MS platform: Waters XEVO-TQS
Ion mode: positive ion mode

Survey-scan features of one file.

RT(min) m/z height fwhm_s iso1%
4.44 89.090 9.0e6 88 -
4.44 238.557 8.7e6 9 -
4.44 238.873 8.6e6 10 -
4.44 216.988 7.4e6 10 -
4.44 217.241 6.1e6 10 -
4.44 217.051 5.9e6 14 -
4.44 130.458 5.9e6 27 -
4.44 271.258 5.5e6 12 -
4.44 216.545 4.3e6 13 -
4.44 238.430 4.3e6 8 -
4.44 143.235 4.2e6 5 -
4.44 217.304 3.5e6 9 -
4.44 288.843 2.3e6 12 -
4.46 131.153 9.4e6 13 -
4.46 216.798 6.0e6 11 -
4.46 111.166 3.9e6 40 -
4.46 114.834 2.7e6 10 -
4.46 142.539 2.6e6 9 -
4.48 186.563 4.2e6 28 -
4.48 143.108 4.0e6 76 -
4.48 199.593 4.0e6 75 -
4.48 138.807 3.7e6 54 -
4.48 141.337 2.9e6 19 -
4.48 143.994 2.7e6 5 -
4.50 272.840 2.1e7 10 -
4.50 272.460 6.4e6 13 -
4.50 250.765 5.2e6 23 -
4.50 228.689 5.0e6 28 -
4.50 251.460 4.4e6 5 -
4.50 273.725 4.3e6 24 -
4.50 90.861 4.1e6 14 -
4.50 158.289 3.3e6 10 -
4.50 278.786 3.2e6 12 -
4.50 200.605 3.1e6 11 -
4.50 286.692 2.9e6 34 -
4.51 272.903 2.3e7 10 -
4.51 229.195 5.8e6 32 -
4.51 251.018 5.1e6 47 -
4.51 251.271 5.0e6 13 -
4.51 142.602 3.7e6 58 -
4.51 273.978 3.4e6 16 -
4.51 274.358 3.0e6 7 -
4.51 188.081 2.9e6 4 -
4.51 184.918 2.9e6 15 -
4.51 200.099 2.5e6 21 -
4.51 110.027 2.4e6 20 -
4.53 272.523 1.5e7 10 -
4.53 228.500 6.2e6 9 -
4.53 228.626 5.7e6 28 -
4.53 251.144 5.1e6 19 -
4.53 273.662 4.8e6 13 -
4.53 251.334 4.6e6 19 -
4.53 209.207 4.3e6 120 -
4.53 56.389 3.3e6 43 -
4.53 60.816 3.1e6 14 -
4.53 252.156 3.0e6 4 -
4.55 272.587 1.9e7 14 -
4.55 273.536 6.6e6 17 -
4.55 250.701 6.3e6 17 -
4.55 250.828 5.0e6 17 -
4.55 273.852 3.9e6 12 -
4.55 242.858 2.6e6 11 -
4.55 156.455 2.6e6 9 -
4.55 199.150 2.4e6 9 -
4.55 278.659 2.4e6 8 -
4.57 201.048 4.4e6 10 -
4.57 101.551 4.2e6 10 -
4.57 166.765 4.1e6 98 -
4.57 109.964 3.9e6 14 -
4.57 274.295 3.4e6 12 -
4.57 243.111 3.2e6 8 -
4.57 181.060 2.4e6 11 -
4.59 229.069 7.4e6 27 -
4.59 228.879 7.0e6 24 -
4.59 228.942 6.3e6 28 -
4.59 229.006 6.2e6 31 -
4.59 228.753 5.8e6 38 -
4.59 228.563 4.1e6 35 -
4.59 173.343 3.5e6 11 -
4.59 279.102 3.2e6 26 -
4.59 60.057 3.0e6 13 -
4.60 229.385 4.5e6 27 -
4.60 157.087 4.1e6 34 -
4.60 144.184 2.6e6 5 -
4.60 91.557 2.5e6 7 -
4.60 110.153 2.2e6 14 -
4.62 126.030 8.0e6 102 -
4.62 239.000 7.4e6 4 -
4.62 239.126 7.2e6 7 -
4.62 238.557 6.4e6 8 -
4.62 239.063 6.3e6 9 -
4.62 238.620 5.7e6 9 -
4.62 238.683 5.2e6 13 -
4.62 216.734 5.0e6 13 -
4.62 217.241 4.5e6 10 -
4.62 271.132 4.1e6 7 -
4.62 143.045 3.9e6 44 -
4.62 239.316 3.7e6 11 -
4.62 110.659 3.7e6 12 -
4.62 271.069 3.6e6 8 -
4.62 216.545 3.1e6 4 -
4.62 97.440 3.0e6 32 -
4.62 217.304 2.9e6 10 -
4.62 199.530 2.5e6 9 -
4.62 155.379 2.2e6 11 -
4.64 238.936 6.8e6 8 -
4.64 270.879 4.3e6 9 -
4.64 238.430 3.8e6 13 -
4.64 166.512 3.0e6 21 -
4.64 143.551 2.4e6 10 -
4.66 229.132 8.2e6 25 -
4.66 229.259 6.3e6 25 -
4.66 217.177 4.5e6 16 -
4.66 216.608 3.9e6 12 -
4.66 271.195 3.8e6 10 -
4.66 270.942 3.0e6 8 -
4.66 271.005 2.9e6 11 -
4.66 239.379 2.8e6 9 -
4.68 229.322 6.2e6 23 -
4.68 173.976 3.4e6 8 -
4.68 271.322 2.7e6 7 -
4.68 286.629 2.5e6 23 -
4.68 116.099 2.3e6 10 -
4.70 138.617 3.7e6 34 -
4.71 228.816 9.1e6 24 -
4.71 166.575 4.4e6 62 -
4.71 199.973 3.9e6 26 -
4.71 159.364 3.8e6 104 -
4.73 98.072 5.5e6 46 -
4.73 251.081 4.7e6 21 -
4.73 236.280 3.2e6 40 -
4.73 186.436 3.1e6 10 -
4.73 144.120 2.9e6 12 -
4.73 200.858 2.8e6 20 -
4.75 166.638 5.0e6 44 -
4.75 250.575 4.4e6 60 -
4.75 251.334 4.2e6 12 -
4.75 274.042 4.0e6 17 -
4.75 251.397 4.0e6 23 -
4.75 251.524 3.8e6 15 -
4.75 158.289 3.6e6 69 -
4.75 166.702 3.5e6 19 -
4.75 101.614 3.4e6 24 -
4.75 200.732 3.0e6 20 -
4.75 90.861 2.8e6 14 -
4.77 273.093 2.4e7 10 -
4.77 273.030 2.3e7 10 -
4.77 273.156 2.3e7 10 -
4.77 272.903 2.2e7 10 -
4.77 273.283 2.2e7 9 -
4.77 272.966 2.1e7 11 -
4.77 273.219 2.1e7 10 -
4.77 272.713 2.0e7 10 -
4.77 272.777 2.0e7 10 -
4.77 272.650 1.8e7 10 -
4.77 272.587 1.8e7 10 -
4.77 273.346 1.6e7 11 -
4.77 272.523 1.4e7 10 -
4.77 273.409 1.1e7 17 -
4.77 273.472 9.3e6 9 -
4.77 251.207 5.9e6 5 -
4.77 250.638 5.5e6 28 -
4.77 250.954 5.4e6 16 -
4.77 274.105 5.2e6 8 -
4.77 273.915 4.9e6 32 -
4.77 273.789 4.6e6 24 -
4.77 273.599 4.5e6 29 -
4.77 274.231 3.8e6 26 -
4.77 101.678 3.7e6 27 -
4.77 117.554 3.2e6 27 -
4.77 91.241 3.1e6 40 -
4.77 251.713 2.9e6 9 -
4.77 91.114 2.9e6 17 -
4.77 61.196 2.6e6 15 -
4.77 157.783 2.5e6 14 -
4.77 156.644 2.4e6 5 -
4.79 250.512 4.0e6 28 -
4.79 273.852 4.0e6 10 -
4.79 199.783 3.1e6 26 -
4.79 278.722 2.9e6 8 -
4.79 143.867 2.8e6 12 -
4.79 242.858 2.5e6 8 -
4.81 143.108 3.1e6 32 -
4.81 182.451 3.1e6 8 -
4.81 286.945 2.9e6 16 -
4.81 286.819 2.6e6 23 -
4.82 138.301 6.9e6 22 -
4.82 166.828 5.9e6 90 -
4.82 159.301 5.9e6 64 -
4.82 142.918 4.1e6 80 -
4.82 186.373 3.1e6 25 -
4.84 274.168 3.9e6 32 -
4.84 166.448 3.3e6 14 -
4.84 200.921 2.7e6 34 -
4.84 249.689 2.5e6 8 -
4.86 173.723 3.6e6 9 -
4.86 145.259 3.6e6 16 -
4.86 200.985 2.9e6 37 -
4.86 201.111 2.8e6 25 -
4.86 173.912 2.6e6 12 -
